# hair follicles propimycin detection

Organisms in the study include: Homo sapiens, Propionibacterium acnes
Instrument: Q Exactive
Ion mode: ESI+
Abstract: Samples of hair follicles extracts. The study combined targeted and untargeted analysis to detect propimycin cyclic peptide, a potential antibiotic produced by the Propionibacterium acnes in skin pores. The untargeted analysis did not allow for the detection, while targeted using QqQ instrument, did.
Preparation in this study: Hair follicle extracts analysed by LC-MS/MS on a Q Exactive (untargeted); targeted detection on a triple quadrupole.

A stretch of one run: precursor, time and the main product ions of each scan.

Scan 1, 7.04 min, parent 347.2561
strong (>30%): 347.2557
weak (<5%): 81.0699 93.0706 95.0854 109.1012 119.0869 121.1024 123.1177 131.0870 133.1024 285.1782 303.1885 307.2294 331.2682

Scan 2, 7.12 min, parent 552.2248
strong (>30%): 455.1357
medium (5-30%): 264.2681 456.1389 473.1461
weak (<5%): 250.2525 278.2834 496.1619

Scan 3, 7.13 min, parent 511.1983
strong (>30%): 455.1356
medium (5-30%): 236.2379 254.2479 256.2629 264.2677 272.2576 456.1392 457.1484 471.1668 473.1464
weak (<5%): 81.0703 95.0854 250.2527 265.2717 282.2782 286.2742 300.2885 469.2086 496.1611

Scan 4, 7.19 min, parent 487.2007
strong (>30%): 219.0547 487.2010
medium (5-30%): 119.0855 157.0625 220.0580 353.1279 354.1305
weak (<5%): 81.0701 433.1538

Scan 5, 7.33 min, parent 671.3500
strong (>30%): 83.0493 159.0207 189.0311 245.0936 371.1984 401.2088 419.2194
medium (5-30%): 101.0598 117.0099 147.0804 190.0341 211.0520 215.0834 241.0624 246.0970 259.1688 301.1559 372.2020 391.1071 402.2119 420.2231 447.1700 447.3446 671.3466
weak (<5%): 160.0242 165.0314 242.0659 302.1581 448.1728 465.1799 654.3442

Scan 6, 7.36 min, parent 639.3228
strong (>30%): 117.0099 175.0154 219.1744 331.1301 377.0912 387.1931 433.1538 639.3188
medium (5-30%): 83.0493 147.0205 165.0312 181.0260 220.1778 227.0468 231.0780 275.0674 309.2780 313.1191 321.0284 332.1334 369.1826 378.0946 388.1966 434.1571 583.2570
weak (<5%): 101.0597 147.1169 159.0205 370.1859 583.3606 584.2603

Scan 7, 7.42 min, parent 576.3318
strong (>30%): 119.0855
medium (5-30%): 120.0888 133.0647 263.1275
weak (<5%): 135.0804 531.2739

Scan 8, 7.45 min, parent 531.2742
strong (>30%): 119.0855 120.0888
medium (5-30%): 133.0647 134.0681
weak (<5%): 91.0542 121.0922

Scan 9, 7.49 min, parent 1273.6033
strong (>30%): 337.0230 525.1797 581.2425 637.3051
medium (5-30%): 83.0492 147.1167 239.0465 338.0262 393.0860 469.1171 526.1829 582.2458 638.3080
weak (<5%): 394.0898 413.0539 470.1203

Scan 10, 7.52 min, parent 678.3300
strong (>30%): 337.0230 393.0859 525.1796 581.2424 582.2457 637.3049
medium (5-30%): 83.0492 147.1166 239.0465 338.0262 394.0894 469.1170 526.1827 583.2486 638.3079
weak (<5%): 413.0544 470.1202 639.3112

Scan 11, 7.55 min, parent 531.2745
strong (>30%): 119.0855
medium (5-30%): 120.0888 133.0647

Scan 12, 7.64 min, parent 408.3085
strong (>30%): 81.0186 94.0263 250.1775
medium (5-30%): 108.0419 122.0575 136.0732 150.0890 164.1046 178.1201 192.1357 206.1514 221.1750 222.1797 236.1619 248.1619 251.1809 266.1723
weak (<5%): 95.0345 179.1260 220.1675 267.1757 406.2927

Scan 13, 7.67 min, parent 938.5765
strong (>30%): 553.2559 554.2595
medium (5-30%): 81.0186 250.1775 419.1830
weak (<5%): 236.1620 266.1722 555.2621

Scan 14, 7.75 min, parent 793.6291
strong (>30%): 81.0187 94.0263 221.1750 236.1620 250.1775
medium (5-30%): 108.0420 122.0575 136.0732 150.0890 164.1046 178.1202 192.1357 206.1515 220.1673 222.1800 237.1655 248.1620 251.1809 266.1723 362.3031
weak (<5%): 249.1689 267.1759 294.1672

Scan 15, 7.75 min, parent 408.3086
strong (>30%): 81.0187 94.0264 250.1776
medium (5-30%): 108.0420 122.0577 136.0732 150.0889 164.1047 178.1201 192.1357 206.1516 221.1751 236.1619 248.1620 251.1810 266.1721
weak (<5%): 95.0348 220.1676 222.1789

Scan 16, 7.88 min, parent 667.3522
strong (>30%): 83.0493 219.1744 667.3523
medium (5-30%): 117.0099 159.0804 163.1117 203.0466 203.1431 211.0520 220.1777 243.0183 255.0780 259.1090 311.2937 353.1872 397.2137 405.1224 406.1252 461.1845
weak (<5%): 107.0491 119.0856 147.0802 159.0204 165.0311 323.1762 349.0599 367.2022 415.2247 447.3463 611.2903

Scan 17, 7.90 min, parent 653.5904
strong (>30%): 117.0366
medium (5-30%): 95.0159 95.0855 99.0260 135.0471 165.0312 297.1241 353.1877 581.2651 637.3413 638.3458
weak (<5%): 77.0055 81.0700 85.1012 96.9951 97.1011 109.1011 118.0410 337.0232 447.3469 525.1942 582.2711 636.3287 653.5903

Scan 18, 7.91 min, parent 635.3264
strong (>30%): 163.1117 219.1744 223.0519 279.1139 361.0965 467.1382 523.2007 579.2635
medium (5-30%): 107.0491 147.0802 159.0804 164.1152 165.0312 173.0962 189.0310 203.1430 215.1431 220.1778 224.0553 241.0623 241.1949 250.1775 271.2051 272.2084 280.1174 297.1244 305.0330 335.1766 353.1877 411.0760 468.1415 524.2042 580.2669 581.2520 635.3265
weak (<5%): 362.0997

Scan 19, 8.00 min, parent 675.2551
strong (>30%): 407.1422
medium (5-30%): 83.0493 408.1455 469.1511
weak (<5%): 409.1427

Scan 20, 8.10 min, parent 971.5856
strong (>30%): 971.5853
medium (5-30%): 369.2035 529.2771 693.3969
weak (<5%): 165.0524 167.0700 195.0653 219.1744 259.1686 260.1720 299.1658 301.1765 357.2038 370.2073 371.2190 385.1989 386.2091 387.2151 443.2403 444.2452 457.2631 459.2345 473.2597 489.2459 530.2804 615.5056 647.3926 677.4017 694.4009 695.4208 719.4117 720.4160 749.4210 750.4260 915.5195 916.5281

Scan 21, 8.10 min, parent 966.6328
strong (>30%): 259.1689
medium (5-30%): 203.1064 260.1722

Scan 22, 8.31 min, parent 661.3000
strong (>30%): 223.0518 279.1137 453.1223 509.1849 565.2474
medium (5-30%): 159.0803 175.0156 213.1637 215.1430 224.0551 241.0621 241.1948 243.1741 271.2050 297.1241 335.1764 397.0599 510.1883 566.2507 621.3099 622.3130
weak (<5%): 143.0854 147.1166 193.0412 205.0412 272.2084 280.1171 336.1798 447.3466 454.1255

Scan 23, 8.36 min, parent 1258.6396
strong (>30%): 223.0517 279.1136 453.1221 509.1847 621.3098 622.3130
medium (5-30%): 147.1166 159.0802 213.1635 215.1429 224.0550 241.0620 243.1738 271.2049 280.1169 297.1239 335.1763 397.0595 433.1534 454.1252 510.1879 565.2472 566.2507
weak (<5%): 175.0154 193.0410 241.1946 244.9970 272.2082 336.1797

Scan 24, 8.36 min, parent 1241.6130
strong (>30%): 223.0518 621.3100 622.3133
medium (5-30%): 83.0492 147.1167 159.0804 215.1430 241.0622 244.9971 271.2050 279.1137 321.0280 335.1765 377.0910 397.0597 433.1535 453.1223 509.1848 510.1884 565.2473
weak (<5%): 224.0551 239.0465 243.1741 297.1241 434.1571 566.2513 623.3160

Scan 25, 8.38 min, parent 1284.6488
strong (>30%): 621.3103 622.3135
medium (5-30%): 223.0519 271.2052 279.1139 335.1766 433.1537 453.1226 509.1850 565.2476
weak (<5%): 147.1167 215.1432 244.9972 510.1888

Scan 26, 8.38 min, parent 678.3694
strong (>30%): 223.0519 279.1140 335.1768 453.1227 504.4047 509.1853 565.2477 621.3104
medium (5-30%): 147.1167 159.0827 190.1224 213.1634 215.1433 241.0625 241.1950 243.1737 271.2053 297.1239 397.0602 433.1523 505.4044 506.4089 581.2421 622.3109 637.3083
weak (<5%): 83.0501 175.0179 193.0437 223.0316 337.0294 525.1906 582.2572

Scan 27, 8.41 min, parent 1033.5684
strong (>30%): 413.2661 643.2924 644.2952
medium (5-30%): 219.1738 223.0522 301.1403 414.2691 509.1862 621.3105 645.2994
weak (<5%): 109.1013 189.0152 279.1140 453.1213 565.2502

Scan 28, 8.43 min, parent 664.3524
strong (>30%): 223.0519 621.3102 622.3138
medium (5-30%): 147.1167 215.1430 224.0552 241.0623 244.9973 271.2051 279.1138 335.1767 433.1537 453.1222 509.1849 510.1885 565.2474 566.2515 623.3165
weak (<5%): 83.0492 159.0804 280.1172 321.0281 377.0913 397.0599 434.1568 454.1254

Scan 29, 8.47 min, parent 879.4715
strong (>30%): 184.0733 879.4695
medium (5-30%): 86.0964 185.0767
weak (<5%): 124.9997

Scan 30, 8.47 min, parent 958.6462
strong (>30%): 223.0518 279.1137 509.1848 621.3101 622.3134
medium (5-30%): 83.0492 147.1167 159.0803 213.1638 215.1430 224.0551 241.0621 244.9972 271.2050 280.1172 297.1241 335.1765 377.0914 397.0597 433.1535 453.1223 454.1258 510.1881 565.2473 566.2509
weak (<5%): 175.0157 193.0410 239.0466 241.1947 243.1741 272.2085 321.0280 336.1799 434.1569 447.3461 623.3165

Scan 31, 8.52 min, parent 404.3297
strong (>30%): 404.3309
medium (5-30%): 194.0964
weak (<5%): 149.0255 195.0999

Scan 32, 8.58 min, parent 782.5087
strong (>30%): 219.1745
medium (5-30%): 217.1587 220.1779 260.1642 303.1694 346.1762
weak (<5%): 203.1430 261.1675

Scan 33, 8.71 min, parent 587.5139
strong (>30%): 250.1775
medium (5-30%): 251.1809 307.2234
weak (<5%): 95.0855 293.2083

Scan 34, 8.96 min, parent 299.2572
strong (>30%): 81.0700 83.0857 85.1013 95.0855 97.1012 109.1012
medium (5-30%): 79.0550 89.0607 93.0708 97.0656 103.0764 107.0864 111.0814 111.1169 119.0867 121.1012 123.1169 125.1337 133.1019 135.1184 137.1341 147.1188 149.1339 159.1403 163.1502 189.1659 191.1823 243.2335 245.2304 257.2514 258.2565
weak (<5%): 84.0897 151.1499 161.1348 209.1914 263.2402

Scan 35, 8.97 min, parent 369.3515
strong (>30%): 81.0700 83.0856 95.0855 109.1011 135.1167 147.1168 161.1325 175.1482 324.3258
medium (5-30%): 85.1011 93.0698 97.1011 105.0700 107.0855 111.1181 119.0855 121.1011 123.1169 125.1341 133.1012 148.1221 149.1324 162.1360 163.1481 189.1639 201.1634 203.1794 215.1798 217.1982 229.1987 233.2266 243.2101 247.2462 257.2265 259.2415 325.3306

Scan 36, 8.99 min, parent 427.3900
strong (>30%): 81.0700 95.0855 107.0855 109.1012 111.1168 121.1011 123.1167 135.1168 137.1324 149.1326 165.0911 427.3932
medium (5-30%): 79.0545 83.0856 93.0699 96.0889 97.1012 105.0698 119.0856 133.1012 147.1167 151.1484 161.1326 163.1119 163.1482 173.1324 175.1480 177.1638 189.1641 191.1797 195.1743 203.1797 217.1953 231.2105 409.3819 410.3856

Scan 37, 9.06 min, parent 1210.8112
strong (>30%): 259.1690
medium (5-30%): 203.1066 260.1723
weak (<5%): 219.1744

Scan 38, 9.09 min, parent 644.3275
strong (>30%): 223.0521 279.1141
medium (5-30%): 95.0865 121.1025 147.1171 159.0807 213.1638 215.1433 224.0555 243.1738 271.2055 280.1172 281.2471 335.1778 447.3540 644.3217
weak (<5%): 81.0708 83.0498 141.0716 143.0872 147.0224 193.0437 197.1356 205.0444 272.2133 307.2276 336.1864 344.0506 532.2098 588.2745

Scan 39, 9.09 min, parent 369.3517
strong (>30%): 81.0700 83.0857 95.0856 109.1012 135.1168 147.1169 161.1326 324.3257
medium (5-30%): 85.1012 93.0700 97.1013 105.0699 107.0855 111.1171 119.0856 121.1012 123.1169 133.1028 137.1325 148.1221 149.1327 162.1360 163.1504 175.1481 189.1640 201.1640 203.1796 215.1796 229.1949 233.2304 243.2103 247.2464 257.2272 259.2423 287.2724 325.3299

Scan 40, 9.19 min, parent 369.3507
strong (>30%): 81.0700 83.0856 95.0855 109.1012 135.1168 147.1168 149.1326 161.1325 175.1483 324.3256
medium (5-30%): 85.1013 93.0699 97.1012 105.0699 107.0855 111.1167 119.0869 121.1012 123.1168 130.1606 133.1010 148.1202 162.1361 163.1482 189.1637 201.1639 203.1801 215.1828 217.1957 229.1962 233.2302 243.2144 257.2256 259.2427 287.2776 325.3295
